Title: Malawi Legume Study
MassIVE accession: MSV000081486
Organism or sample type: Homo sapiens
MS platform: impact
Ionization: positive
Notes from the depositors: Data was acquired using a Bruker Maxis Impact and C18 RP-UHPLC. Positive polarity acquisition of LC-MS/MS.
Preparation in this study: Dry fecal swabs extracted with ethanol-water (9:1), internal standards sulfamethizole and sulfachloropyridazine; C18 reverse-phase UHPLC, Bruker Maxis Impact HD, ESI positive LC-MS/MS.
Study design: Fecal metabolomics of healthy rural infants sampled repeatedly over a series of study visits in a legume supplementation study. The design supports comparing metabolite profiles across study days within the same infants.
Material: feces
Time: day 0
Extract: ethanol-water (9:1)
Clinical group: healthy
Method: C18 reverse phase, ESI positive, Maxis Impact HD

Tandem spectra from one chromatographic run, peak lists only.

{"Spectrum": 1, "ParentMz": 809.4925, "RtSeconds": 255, "MZ": [133.090, 177.115, 89.066, 221.139, 87.050, 212.142, 175.100, 124.083, 155.104, 243.156, 155.072, 342.196, 117.096, 807.982, 265.160, 199.129, 767.453, 178.117, 698.565, 287.172, 146.047, 371.227], "h": [100, 70, 61, 60, 30, 19, 18, 18, 15, 15, 14, 13, 12, 12, 12, 12, 11, 11, 11, 10, 9, 9]}

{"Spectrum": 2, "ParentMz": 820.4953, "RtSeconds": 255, "MZ": [133.088, 89.065, 221.139, 265.170, 124.085, 177.114, 199.124, 80.059, 102.073, 117.096, 243.157, 146.096, 315.199, 175.095, 168.108, 131.076, 190.123, 155.107, 309.194, 818.454, 107.075, 87.051], "h": [100, 78, 43, 37, 34, 30, 24, 21, 21, 18, 17, 15, 15, 14, 12, 11, 11, 10, 10, 9, 9, 9]}

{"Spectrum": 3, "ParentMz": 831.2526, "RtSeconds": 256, "MZ": [133.090, 89.065, 177.116, 221.144, 265.168, 199.126, 155.102, 102.071, 87.049, 243.151, 287.181, 146.100, 212.133, 117.097, 131.075, 353.217, 175.097, 80.060, 190.122, 829.733, 166.097, 371.223], "h": [100, 70, 64, 36, 33, 27, 26, 22, 20, 20, 16, 16, 14, 13, 13, 13, 12, 10, 10, 9, 9, 8]}

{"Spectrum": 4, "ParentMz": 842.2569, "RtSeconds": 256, "MZ": [133.089, 89.065, 177.115, 221.143, 243.154, 168.109, 842.249, 265.167, 117.096, 190.122, 102.073, 283.174, 144.080, 146.094, 309.192, 134.091, 174.076, 87.050, 124.081, 80.061, 353.215, 398.243], "h": [100, 74, 60, 49, 39, 23, 21, 19, 18, 17, 16, 14, 12, 11, 10, 9, 9, 9, 9, 9, 9, 9]}

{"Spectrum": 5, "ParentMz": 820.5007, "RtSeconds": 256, "MZ": [89.065, 133.090, 177.116, 124.084, 221.142, 117.096, 87.050, 309.193, 265.165, 285.849, 157.086, 155.100, 243.154, 175.098, 113.064, 309.864, 815.413, 696.382, 817.502, 199.126, 710.993, 328.207], "h": [100, 96, 56, 47, 44, 37, 27, 19, 18, 17, 16, 16, 14, 14, 14, 14, 13, 13, 13, 13, 12, 11]}

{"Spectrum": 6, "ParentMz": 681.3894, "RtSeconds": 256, "MZ": [133.090, 89.065, 177.115, 146.098, 124.085, 221.140, 102.073, 199.128, 155.102, 188.107, 87.049, 80.061, 168.110, 166.094, 265.168, 678.580, 175.098, 678.385, 232.134, 210.119, 254.145, 131.074], "h": [100, 74, 56, 32, 32, 29, 28, 25, 23, 16, 15, 14, 13, 12, 12, 11, 10, 10, 9, 9, 8, 7]}

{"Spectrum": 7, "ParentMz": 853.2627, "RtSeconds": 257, "MZ": [133.090, 89.064, 177.114, 124.084, 221.142, 243.156, 199.128, 87.049, 265.166, 117.095, 175.098, 232.131, 146.096, 212.136, 161.119, 309.192, 102.073, 850.778, 397.243, 850.734, 190.117, 399.254], "h": [100, 80, 65, 50, 42, 39, 36, 31, 24, 21, 21, 18, 17, 16, 13, 13, 11, 9, 9, 9, 8, 8]}

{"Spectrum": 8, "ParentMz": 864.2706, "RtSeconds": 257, "MZ": [133.091, 89.064, 177.115, 221.145, 243.155, 131.077, 232.133, 102.071, 175.094, 199.129, 146.100, 309.185, 124.087, 295.191, 166.094, 265.167, 87.050, 287.176, 342.190, 353.218, 251.087, 95.049], "h": [100, 93, 64, 52, 29, 25, 24, 19, 18, 17, 17, 17, 16, 13, 13, 12, 11, 10, 9, 9, 9, 9]}

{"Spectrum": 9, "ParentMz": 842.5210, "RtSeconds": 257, "MZ": [133.090, 89.065, 177.115, 221.144, 178.118, 155.104, 131.074, 80.061, 265.169, 117.095, 87.049, 146.097, 124.084, 232.139, 175.094, 102.072, 309.188, 190.122, 200.133, 699.409, 168.113, 280.176], "h": [100, 94, 55, 38, 29, 25, 24, 23, 23, 23, 21, 17, 17, 17, 16, 16, 16, 15, 15, 14, 14, 14]}

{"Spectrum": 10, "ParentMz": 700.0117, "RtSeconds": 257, "MZ": [133.090, 89.065, 177.116, 221.140, 155.104, 124.085, 102.073, 146.097, 87.050, 199.127, 168.112, 166.093, 210.120, 243.152, 144.080, 265.168, 117.097, 232.131, 309.192, 175.102, 80.061, 188.106], "h": [100, 80, 54, 30, 28, 28, 24, 22, 21, 17, 15, 14, 14, 13, 11, 11, 11, 11, 10, 9, 9, 9]}

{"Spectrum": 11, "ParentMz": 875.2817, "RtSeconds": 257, "MZ": [133.090, 89.065, 177.116, 124.084, 117.094, 221.144, 265.168, 199.131, 87.049, 243.155, 175.102, 873.743, 212.136, 134.094, 113.065, 283.175, 309.199, 168.108, 146.096, 155.104, 80.059, 371.234], "h": [100, 73, 60, 45, 35, 33, 25, 24, 21, 20, 18, 17, 17, 15, 15, 14, 13, 13, 12, 12, 12, 11]}

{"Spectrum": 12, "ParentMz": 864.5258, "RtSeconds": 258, "MZ": [177.117, 89.065, 133.089, 265.164, 199.127, 102.070, 221.132, 155.101, 309.198, 353.224, 124.087, 254.145, 384.237, 294.853, 331.214, 741.252, 795.481, 178.119, 175.095, 749.453, 161.121, 283.177], "h": [100, 84, 82, 36, 33, 26, 25, 17, 16, 15, 14, 13, 12, 12, 12, 12, 11, 11, 11, 11, 11, 11]}

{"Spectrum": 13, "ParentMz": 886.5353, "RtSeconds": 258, "MZ": [133.089, 89.064, 221.141, 177.116, 124.084, 884.770, 175.097, 243.146, 232.134, 87.049, 265.167, 199.132, 529.321, 144.083, 155.102, 885.023, 441.265, 146.099, 161.122, 212.132, 309.207, 375.232], "h": [100, 45, 45, 38, 33, 21, 19, 19, 19, 19, 18, 16, 16, 15, 14, 11, 10, 10, 9, 9, 9, 8]}

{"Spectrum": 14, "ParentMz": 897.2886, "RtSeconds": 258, "MZ": [133.090, 177.116, 221.142, 89.065, 265.167, 178.119, 102.072, 117.095, 146.097, 243.155, 199.126, 212.133, 87.050, 285.847, 159.107, 485.293, 175.095, 164.104, 283.181, 622.035, 353.214, 309.194], "h": [100, 48, 46, 41, 33, 25, 23, 20, 18, 18, 15, 14, 14, 13, 12, 12, 11, 11, 10, 10, 9, 9]}

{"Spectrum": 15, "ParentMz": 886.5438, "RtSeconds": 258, "MZ": [89.063, 133.090, 221.141, 177.115, 102.074, 309.195, 87.050, 124.086, 884.760, 212.131, 283.174, 265.167, 516.312, 836.355, 293.193, 827.206, 884.800, 131.077, 485.288, 799.962, 79.052, 146.083], "h": [100, 92, 72, 50, 31, 29, 28, 23, 22, 22, 22, 20, 19, 18, 16, 15, 15, 14, 14, 13, 13, 12]}

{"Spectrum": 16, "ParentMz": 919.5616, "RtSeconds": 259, "MZ": [89.065, 133.088, 243.155, 80.058, 175.102, 221.143, 177.112, 190.123, 124.084, 205.136, 146.098, 265.173, 185.042, 789.989, 117.096, 212.138, 908.496, 168.111, 917.772, 354.905, 905.968, 331.213], "h": [100, 72, 35, 30, 23, 20, 19, 19, 18, 15, 15, 14, 13, 13, 13, 13, 13, 12, 12, 11, 11, 11]}

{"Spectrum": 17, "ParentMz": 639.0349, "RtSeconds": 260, "MZ": [133.090, 89.065, 177.114, 124.085, 188.105, 102.073, 166.093, 87.050, 146.098, 221.141, 168.110, 232.134, 144.081, 210.119, 155.103, 265.152, 199.129, 635.358, 80.059, 635.692, 254.144, 635.854], "h": [100, 75, 61, 31, 29, 29, 24, 23, 21, 21, 18, 18, 17, 16, 14, 14, 13, 11, 10, 9, 9, 9]}

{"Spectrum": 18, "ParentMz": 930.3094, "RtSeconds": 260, "MZ": [133.090, 89.064, 221.142, 243.150, 177.114, 212.130, 102.071, 199.122, 87.047, 146.101, 309.174, 155.104, 190.118, 117.096, 617.360, 222.145, 265.159, 115.079, 245.141, 315.683, 327.197, 927.558], "h": [100, 66, 44, 39, 38, 26, 24, 23, 22, 21, 20, 19, 18, 18, 18, 17, 17, 16, 16, 16, 15, 15]}

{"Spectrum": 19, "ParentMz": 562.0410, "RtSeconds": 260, "MZ": [133.090, 89.064, 177.115, 146.099, 124.085, 166.094, 102.072, 80.061, 188.106, 144.080, 168.109, 210.119, 221.137, 87.049, 199.126, 232.134, 155.103, 117.095, 251.081, 254.141, 233.071, 137.066], "h": [100, 99, 59, 36, 34, 31, 29, 26, 25, 20, 20, 18, 17, 13, 12, 12, 11, 9, 9, 8, 8, 7]}

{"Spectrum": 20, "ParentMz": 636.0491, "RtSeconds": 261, "MZ": [133.089, 89.064, 177.114, 124.084, 102.072, 199.125, 146.096, 155.100, 221.139, 168.108, 80.060, 87.048, 265.163, 188.105, 117.096, 134.092, 243.153, 190.120, 254.141, 175.096, 166.092, 144.079], "h": [100, 81, 63, 41, 37, 30, 26, 26, 21, 19, 18, 14, 11, 10, 9, 9, 9, 8, 8, 8, 7, 7]}

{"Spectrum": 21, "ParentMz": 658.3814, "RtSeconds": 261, "MZ": [133.089, 89.064, 177.113, 124.084, 102.072, 146.097, 221.138, 155.102, 166.092, 168.110, 80.059, 199.127, 87.048, 243.153, 265.167, 144.079, 190.121, 210.117, 131.074, 232.128, 117.095, 175.093], "h": [100, 88, 62, 38, 38, 35, 28, 28, 24, 23, 22, 21, 15, 14, 13, 12, 11, 11, 10, 10, 10, 8]}

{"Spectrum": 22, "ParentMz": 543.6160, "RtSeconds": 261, "MZ": [133.089, 89.064, 124.085, 80.060, 177.115, 102.072, 146.099, 168.109, 87.048, 221.140, 155.102, 188.107, 190.122, 199.126, 243.153, 178.110, 166.091, 131.071, 254.145, 90.067, 134.093, 175.088], "h": [100, 93, 60, 41, 39, 35, 30, 26, 25, 23, 15, 12, 8, 8, 7, 7, 6, 6, 6, 5, 5, 5]}

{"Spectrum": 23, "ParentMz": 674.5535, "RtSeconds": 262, "MZ": [133.089, 89.064, 177.114, 124.084, 146.097, 221.140, 155.102, 102.072, 168.111, 671.875, 80.060, 188.105, 117.095, 243.151, 166.093, 210.118, 87.049, 199.128, 190.122, 144.080, 265.165, 175.095], "h": [100, 91, 75, 56, 46, 34, 31, 24, 23, 23, 20, 19, 18, 18, 17, 16, 16, 15, 14, 13, 13, 11]}

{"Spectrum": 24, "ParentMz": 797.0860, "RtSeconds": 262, "MZ": [133.089, 89.065, 177.115, 87.048, 134.094, 221.140, 102.072, 146.101, 168.108, 199.126, 265.165, 232.132, 80.059, 243.155, 793.035, 124.083, 161.119, 320.183, 166.093, 144.080, 793.156, 212.133], "h": [100, 63, 62, 47, 35, 30, 28, 28, 26, 21, 20, 19, 18, 15, 15, 15, 13, 13, 12, 11, 11, 11]}

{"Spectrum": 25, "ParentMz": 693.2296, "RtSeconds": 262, "MZ": [133.088, 89.064, 177.113, 166.093, 188.109, 232.131, 144.083, 124.084, 199.124, 551.303, 251.079, 265.164, 235.798, 221.138, 247.123, 679.546, 309.176, 210.118, 463.248, 336.935, 254.147, 314.680], "h": [100, 97, 87, 55, 52, 38, 35, 33, 29, 22, 22, 21, 20, 20, 18, 18, 17, 16, 16, 16, 15, 15]}

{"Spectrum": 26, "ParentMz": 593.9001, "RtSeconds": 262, "MZ": [89.064, 133.088, 177.115, 146.098, 124.084, 102.073, 188.106, 221.139, 166.091, 168.111, 144.081, 80.060, 251.079, 155.102, 117.095, 232.130, 592.055, 569.313, 210.118, 199.124, 306.151, 265.149], "h": [100, 94, 61, 37, 33, 27, 26, 25, 24, 24, 23, 22, 21, 19, 16, 16, 14, 13, 12, 11, 11, 11]}

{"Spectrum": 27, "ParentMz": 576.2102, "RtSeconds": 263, "MZ": [133.090, 89.065, 177.114, 124.085, 146.097, 102.073, 221.141, 155.103, 80.060, 87.049, 168.111, 199.127, 166.094, 144.080, 243.154, 190.123, 117.096, 175.098, 188.106, 232.131, 210.121, 265.165], "h": [100, 84, 56, 47, 39, 38, 24, 23, 21, 17, 17, 16, 13, 12, 12, 10, 8, 7, 7, 7, 7, 7]}

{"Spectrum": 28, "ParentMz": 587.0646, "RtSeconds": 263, "MZ": [133.090, 89.065, 146.098, 177.115, 124.085, 102.073, 80.060, 155.102, 221.142, 87.050, 144.082, 168.109, 199.130, 243.154, 265.171, 175.096, 117.094, 232.131, 131.076, 166.094, 188.106, 134.093], "h": [100, 76, 50, 49, 48, 32, 23, 21, 18, 17, 13, 12, 11, 10, 8, 7, 7, 7, 6, 6, 6, 6]}

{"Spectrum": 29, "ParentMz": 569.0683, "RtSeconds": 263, "MZ": [89.065, 133.090, 177.116, 102.072, 124.085, 80.062, 146.099, 221.141, 155.105, 166.093, 168.110, 188.107, 199.126, 87.048, 131.072, 159.106, 190.121, 243.152, 254.143, 144.081, 90.068, 164.106], "h": [100, 94, 76, 65, 60, 35, 32, 26, 26, 17, 15, 15, 13, 11, 11, 9, 9, 9, 9, 8, 8, 8]}

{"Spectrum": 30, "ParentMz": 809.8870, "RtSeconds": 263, "MZ": [133.090, 177.116, 146.099, 89.065, 124.083, 80.059, 87.050, 166.092, 102.074, 168.109, 221.148, 117.096, 415.241, 243.150, 144.081, 134.093, 265.169, 485.289, 212.138, 281.171, 796.455, 750.469], "h": [100, 56, 38, 37, 31, 26, 25, 23, 18, 17, 17, 16, 15, 14, 14, 13, 13, 10, 10, 10, 9, 9]}

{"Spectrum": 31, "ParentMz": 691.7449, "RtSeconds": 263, "MZ": [133.090, 89.065, 177.116, 102.072, 146.098, 221.140, 124.084, 87.049, 199.129, 168.111, 265.167, 80.061, 144.082, 166.095, 210.117, 155.103, 190.122, 254.151, 117.094, 232.130, 235.816, 251.082], "h": [100, 78, 66, 34, 33, 29, 27, 22, 22, 18, 17, 17, 16, 15, 14, 13, 12, 12, 9, 8, 8, 8]}

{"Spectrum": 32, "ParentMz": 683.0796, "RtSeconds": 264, "MZ": [133.090, 177.117, 89.065, 146.099, 221.141, 102.073, 124.085, 168.111, 80.061, 243.151, 155.103, 199.127, 87.050, 166.092, 117.094, 190.121, 212.136, 210.121, 113.065, 131.075, 178.119, 188.109], "h": [100, 84, 76, 48, 34, 33, 31, 30, 29, 22, 21, 20, 17, 16, 15, 14, 12, 11, 11, 10, 9, 9]}

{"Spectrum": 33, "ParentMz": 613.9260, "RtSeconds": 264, "MZ": [89.065, 133.090, 177.115, 102.072, 124.086, 168.111, 221.140, 87.049, 166.093, 199.130, 146.098, 210.122, 80.060, 144.079, 188.107, 155.103, 117.096, 190.123, 265.165, 232.134, 131.076, 103.077], "h": [100, 90, 56, 41, 36, 25, 23, 19, 18, 18, 17, 17, 17, 14, 14, 14, 12, 11, 11, 11, 11, 9]}

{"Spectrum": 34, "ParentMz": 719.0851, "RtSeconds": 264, "MZ": [133.091, 177.115, 89.065, 146.098, 87.050, 102.072, 124.085, 168.112, 716.075, 221.140, 199.129, 144.080, 166.096, 117.094, 210.115, 131.074, 243.154, 251.083, 716.249, 715.916, 715.731, 80.055], "h": [100, 86, 73, 51, 42, 35, 34, 30, 27, 25, 25, 22, 22, 20, 17, 16, 15, 15, 14, 14, 13, 12]}

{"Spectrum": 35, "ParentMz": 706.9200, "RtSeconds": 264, "MZ": [89.065, 133.090, 177.115, 124.084, 644.014, 221.143, 102.073, 166.093, 80.060, 117.094, 645.012, 115.081, 144.082, 87.051, 190.122, 234.150, 210.124, 276.155, 287.174, 168.111, 331.206, 188.106], "h": [100, 93, 50, 42, 37, 37, 33, 20, 19, 18, 15, 15, 15, 14, 13, 13, 12, 11, 11, 11, 11, 11]}

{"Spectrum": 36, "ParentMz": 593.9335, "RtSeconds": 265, "MZ": [133.089, 89.065, 177.115, 102.073, 146.098, 124.085, 221.140, 80.060, 155.102, 168.111, 199.127, 166.093, 188.107, 265.166, 117.097, 164.109, 87.049, 190.126, 243.158, 113.065, 210.119, 219.120], "h": [100, 81, 65, 57, 56, 53, 35, 32, 31, 27, 23, 19, 17, 15, 14, 14, 12, 11, 10, 10, 9, 8]}

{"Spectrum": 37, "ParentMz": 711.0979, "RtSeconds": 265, "MZ": [133.089, 177.115, 89.064, 80.061, 124.084, 199.131, 155.104, 87.048, 265.162, 117.095, 190.123, 102.070, 168.111, 221.139, 243.153, 134.093, 175.092, 113.065, 146.098, 131.073, 232.130, 373.217], "h": [100, 80, 62, 44, 39, 22, 22, 21, 20, 19, 17, 15, 15, 15, 14, 13, 13, 11, 10, 10, 10, 10]}

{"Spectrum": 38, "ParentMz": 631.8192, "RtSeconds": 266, "MZ": [89.065, 177.115, 133.089, 124.085, 146.097, 102.072, 168.112, 155.100, 87.048, 232.133, 221.140, 166.093, 80.061, 190.121, 210.121, 199.125, 117.095, 237.149, 629.367, 309.170, 265.161, 131.075], "h": [100, 96, 86, 66, 56, 45, 30, 27, 22, 21, 20, 19, 18, 18, 15, 14, 13, 13, 12, 12, 12, 11]}

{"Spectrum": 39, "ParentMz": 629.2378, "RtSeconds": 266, "MZ": [89.065, 133.089, 177.116, 124.084, 80.060, 102.074, 188.106, 146.099, 87.048, 155.102, 117.095, 90.068, 190.119, 243.158, 166.090, 168.110, 221.140, 107.073, 265.168, 175.097, 111.079, 254.142], "h": [100, 98, 86, 71, 39, 38, 35, 33, 33, 29, 27, 23, 20, 18, 17, 17, 17, 15, 15, 14, 13, 13]}

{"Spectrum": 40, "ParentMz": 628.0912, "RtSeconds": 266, "MZ": [89.065, 133.092, 177.116, 124.085, 102.072, 146.100, 199.130, 168.110, 625.041, 166.095, 87.048, 80.062, 221.145, 222.146, 188.105, 210.119, 265.172, 287.172, 155.102, 237.139, 263.823, 309.196], "h": [100, 75, 49, 42, 36, 31, 27, 21, 20, 19, 16, 15, 15, 13, 12, 12, 12, 11, 10, 10, 10, 8]}

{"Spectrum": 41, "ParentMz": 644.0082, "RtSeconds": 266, "MZ": [644.011, 177.115, 89.065, 133.090, 102.072, 124.086, 146.095, 641.004, 155.105, 80.061, 117.095, 87.050, 131.076, 190.122, 199.128, 221.144, 166.096, 168.111, 210.126, 179.101, 188.106, 171.105], "h": [100, 51, 44, 40, 27, 26, 25, 18, 18, 12, 12, 11, 11, 10, 10, 9, 9, 9, 9, 8, 8, 7]}

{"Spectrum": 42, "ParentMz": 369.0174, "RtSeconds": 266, "MZ": [349.012, 313.943, 288.928, 349.966, 360.063, 337.997, 297.006, 343.178, 267.128, 353.262, 360.006, 339.710, 352.753, 239.992, 357.224, 324.283, 151.942, 317.209, 331.208, 160.972, 213.955, 223.098], "h": [100, 93, 79, 72, 68, 60, 58, 56, 54, 53, 53, 51, 49, 47, 47, 44, 42, 42, 42, 40, 40, 40]}

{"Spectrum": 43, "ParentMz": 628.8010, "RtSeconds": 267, "MZ": [133.090, 177.117, 124.084, 89.064, 146.098, 102.071, 210.120, 168.110, 164.110, 190.121, 199.128, 87.050, 243.156, 133.070, 155.103, 193.115, 131.071, 572.821, 80.058, 137.067, 144.083, 221.144], "h": [100, 100, 57, 52, 42, 28, 21, 21, 20, 19, 19, 19, 16, 16, 15, 15, 15, 15, 13, 13, 13, 13]}

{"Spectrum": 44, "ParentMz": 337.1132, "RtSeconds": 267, "MZ": [165.997, 282.120, 335.185, 296.967, 258.005, 331.212, 168.062, 192.905, 331.923, 177.009, 250.943, 265.946, 136.011, 168.949, 217.120, 144.108, 181.990, 241.044, 315.000, 314.217, 325.001], "h": [100, 89, 86, 84, 81, 81, 78, 78, 73, 65, 59, 57, 54, 54, 54, 51, 51, 46, 46, 43, 43]}

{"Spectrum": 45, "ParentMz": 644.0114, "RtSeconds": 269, "MZ": [644.009, 89.066, 133.089, 641.006, 602.015, 177.117, 221.136, 124.086, 102.070, 146.098, 379.809, 168.111, 336.941, 175.100, 124.053, 569.228, 280.150, 579.921, 254.928, 82.954, 184.782, 642.184], "h": [100, 23, 18, 13, 8, 7, 6, 6, 6, 6, 5, 5, 4, 4, 4, 4, 4, 4, 4, 4, 4, 4]}

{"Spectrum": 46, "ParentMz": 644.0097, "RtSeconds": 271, "MZ": [644.014, 602.016, 89.064, 124.084, 133.091, 80.055, 355.259, 131.070, 641.014, 566.763, 539.058, 508.699, 625.480, 393.203, 431.274, 642.284, 207.127, 493.281, 370.379, 512.349, 603.478, 364.200], "h": [100, 23, 17, 17, 15, 14, 13, 11, 10, 9, 9, 8, 8, 8, 8, 7, 7, 7, 7, 7, 7, 7]}

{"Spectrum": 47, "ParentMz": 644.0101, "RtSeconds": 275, "MZ": [644.009, 166.094, 640.999, 602.024, 641.501, 516.050, 133.089, 195.028, 447.231, 591.134, 640.682, 601.035, 99.991, 409.139, 591.023, 246.922, 295.236, 146.101, 212.922, 305.886, 543.014, 259.175], "h": [100, 20, 20, 14, 13, 12, 10, 10, 10, 10, 10, 10, 9, 9, 9, 9, 9, 8, 8, 8, 8, 8]}

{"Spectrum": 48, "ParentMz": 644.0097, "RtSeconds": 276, "MZ": [644.017, 602.020, 133.095, 356.873, 177.115, 620.944, 642.076, 589.102, 600.976, 640.999, 318.913, 293.161, 596.262, 642.175, 147.036, 621.876, 317.043, 420.975, 492.775, 477.930, 618.974, 124.087], "h": [100, 13, 13, 8, 7, 7, 7, 6, 6, 6, 6, 5, 5, 5, 5, 5, 5, 5, 5, 5, 5, 4]}

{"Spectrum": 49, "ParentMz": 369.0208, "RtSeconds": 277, "MZ": [247.933, 276.981, 349.003, 165.950, 331.955, 335.185, 243.936, 315.132, 350.026, 255.208, 223.004, 341.246, 297.964, 346.696, 328.002, 118.985, 309.985, 127.117, 289.939, 317.000, 327.723, 234.908], "h": [100, 57, 55, 52, 52, 50, 38, 38, 37, 35, 34, 34, 32, 31, 30, 28, 28, 27, 27, 27, 27, 26]}

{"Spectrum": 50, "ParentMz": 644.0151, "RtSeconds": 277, "MZ": [644.006, 89.066, 602.008, 641.020, 133.090, 146.100, 239.154, 236.117, 233.131, 298.175, 448.109, 82.947, 190.124, 80.059, 496.547, 634.949, 161.066, 411.429, 488.184, 564.102, 587.981, 102.073], "h": [100, 26, 23, 19, 14, 12, 12, 11, 10, 10, 10, 10, 10, 9, 9, 8, 8, 8, 8, 8, 8, 8]}

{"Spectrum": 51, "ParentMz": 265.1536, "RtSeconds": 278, "MZ": [254.147, 217.128, 208.124, 150.011, 107.091, 245.142, 263.150, 168.020, 232.156, 109.104, 145.104, 119.085, 132.000, 81.075, 230.006, 244.830, 175.147, 228.135, 113.990, 172.073, 187.100, 213.085], "h": [100, 44, 39, 33, 31, 28, 26, 22, 21, 20, 18, 17, 17, 16, 15, 15, 14, 14, 14, 14, 12, 12]}

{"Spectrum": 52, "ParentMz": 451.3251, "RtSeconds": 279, "MZ": [414.302, 415.304, 432.311, 339.270, 433.315, 321.258, 201.167, 158.084, 215.182, 416.306, 159.119, 76.045, 177.131, 340.273, 161.137, 147.121, 145.106, 189.168, 175.150], "h": [100, 29, 23, 14, 9, 8, 7, 6, 5, 4, 4, 3, 3, 3, 3, 3, 3, 3, 3]}

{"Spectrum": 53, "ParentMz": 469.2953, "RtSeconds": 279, "MZ": [414.303, 415.299, 452.254, 432.316, 339.266, 454.288, 321.260, 433.282, 426.266, 201.164, 147.120, 175.151, 414.249, 135.122, 239.186, 140.073, 416.312, 432.263, 149.138, 177.131, 304.187, 149.097], "h": [100, 31, 21, 19, 16, 15, 12, 12, 11, 10, 9, 8, 8, 8, 8, 7, 7, 7, 6, 6, 6, 6]}

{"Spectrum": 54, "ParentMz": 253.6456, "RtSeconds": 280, "MZ": [195.120, 245.140, 190.882, 218.112, 85.073, 240.914, 125.140, 235.016, 230.147, 250.992, 91.059, 159.123, 213.036, 213.086, 139.076, 168.020, 175.148, 180.004, 186.023, 131.007, 147.977, 135.120], "h": [100, 100, 98, 93, 81, 76, 71, 62, 60, 60, 55, 55, 55, 55, 52, 50, 50, 50, 50, 48, 45, 43]}

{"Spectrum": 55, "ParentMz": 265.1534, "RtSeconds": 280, "MZ": [254.147, 263.150, 245.138, 93.074, 81.076, 217.133, 208.124, 214.143, 186.031, 213.157, 168.020, 95.089, 132.004, 162.095, 207.219, 226.123, 256.149, 173.135, 131.088, 232.149, 121.111, 187.149], "h": [100, 52, 35, 29, 25, 25, 23, 22, 19, 17, 17, 16, 14, 13, 13, 13, 13, 12, 12, 11, 10, 10]}

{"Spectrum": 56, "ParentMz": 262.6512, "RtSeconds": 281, "MZ": [168.024, 217.130, 107.090, 261.114, 235.814, 238.033, 216.082, 123.127, 190.081, 220.076, 231.102, 85.071, 254.207, 161.986, 206.876, 175.154, 187.153, 199.146], "h": [100, 73, 61, 57, 51, 51, 47, 45, 45, 45, 45, 43, 43, 41, 41, 39, 39, 35]}

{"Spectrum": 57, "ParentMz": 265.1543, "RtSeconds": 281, "MZ": [254.143, 245.143, 168.020, 217.124, 150.013, 113.991, 95.088, 263.148, 105.077, 246.139, 208.125, 200.103, 226.128, 121.107, 169.033, 214.143, 235.868, 253.779, 219.083, 107.092, 189.009, 149.134], "h": [100, 68, 63, 59, 37, 29, 26, 26, 21, 21, 20, 19, 19, 18, 18, 17, 16, 16, 16, 15, 15, 15]}

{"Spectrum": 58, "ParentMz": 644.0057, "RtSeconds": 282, "MZ": [644.014, 471.309, 602.028, 472.307, 641.284, 641.500, 618.632, 102.073, 581.191, 258.151, 285.809, 464.080, 472.530, 625.119, 304.074, 521.579, 375.983, 471.221, 99.991, 371.140, 516.984, 620.221], "h": [100, 15, 15, 13, 11, 10, 8, 8, 8, 8, 8, 8, 7, 7, 7, 7, 7, 7, 7, 7, 7, 7]}

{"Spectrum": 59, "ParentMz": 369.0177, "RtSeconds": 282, "MZ": [254.924, 349.004, 247.932, 349.710, 200.094, 228.912, 243.942, 367.341, 213.172, 247.103, 297.681, 339.092, 358.005, 362.388, 340.654, 124.080, 259.012, 329.132, 339.004, 202.976, 348.747, 170.969], "h": [100, 96, 90, 81, 79, 77, 77, 77, 75, 75, 71, 71, 71, 71, 69, 67, 67, 67, 67, 65, 65, 62]}

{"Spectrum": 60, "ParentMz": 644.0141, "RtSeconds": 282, "MZ": [644.010, 641.006, 602.029, 630.131, 177.117, 488.566, 567.191, 564.739, 189.015, 229.014, 547.266, 635.096, 102.073, 334.864, 393.970, 628.234, 640.250, 217.116, 288.939, 359.254, 486.947, 488.995], "h": [100, 33, 16, 11, 10, 10, 9, 8, 7, 7, 7, 7, 7, 7, 7, 7, 7, 7, 7, 7, 7, 7]}
